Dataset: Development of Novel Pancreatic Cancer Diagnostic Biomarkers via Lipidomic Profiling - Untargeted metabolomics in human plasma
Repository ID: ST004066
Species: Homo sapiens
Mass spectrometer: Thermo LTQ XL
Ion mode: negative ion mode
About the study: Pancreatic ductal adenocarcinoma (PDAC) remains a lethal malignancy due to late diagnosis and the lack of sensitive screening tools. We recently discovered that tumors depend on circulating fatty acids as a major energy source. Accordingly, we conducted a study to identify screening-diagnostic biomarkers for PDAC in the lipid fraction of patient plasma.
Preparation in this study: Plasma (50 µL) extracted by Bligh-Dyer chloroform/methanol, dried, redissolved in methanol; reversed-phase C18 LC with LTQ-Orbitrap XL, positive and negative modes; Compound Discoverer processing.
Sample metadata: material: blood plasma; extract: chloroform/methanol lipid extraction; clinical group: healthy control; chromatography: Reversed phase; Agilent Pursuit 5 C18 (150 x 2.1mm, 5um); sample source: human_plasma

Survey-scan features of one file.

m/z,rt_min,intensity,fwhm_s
250.1,0.16,5.1e4,4
91.0,0.22,6.6e5,3
91.0,0.47,6.4e5,6
91.0,0.63,9.9e5,3
250.1,0.64,6.5e4,16
187.1,0.67,5.6e4,4
169.0,0.74,6.0e4,7
250.1,0.89,5.4e4,7
187.1,0.91,6.7e4,16
169.0,0.94,6.2e4,11
130.9,1.05,1.9e5,2
162.8,1.06,6.8e5,3
160.9,1.06,6.6e5,10
197.8,1.06,5.6e5,2
195.8,1.06,4.4e5,2
199.8,1.06,2.7e5,2
150.9,1.09,1.8e6,4
94.9,1.09,1.7e6,6
152.9,1.09,1.7e6,4
92.9,1.09,1.4e6,8
268.8,1.09,1.2e6,3
210.8,1.09,1.1e6,4
208.8,1.09,8.2e5,5
270.8,1.09,7.9e5,3
266.8,1.09,7.7e5,3
81.0,1.09,7.2e5,3
154.9,1.09,6.2e5,4
212.8,1.09,5.1e5,2
215.0,1.11,3.6e6,11
217.0,1.11,1.1e6,11
278.8,1.12,2.7e5,3
218.9,1.13,3.5e5,6
220.9,1.13,3.2e5,5
230.9,1.17,2.9e5,4
103.0,1.18,2.1e6,11
225.1,1.18,1.7e6,10
105.0,1.18,7.0e5,10
170.9,1.18,5.6e5,8
228.9,1.18,4.7e5,9
238.9,1.23,5.3e5,8
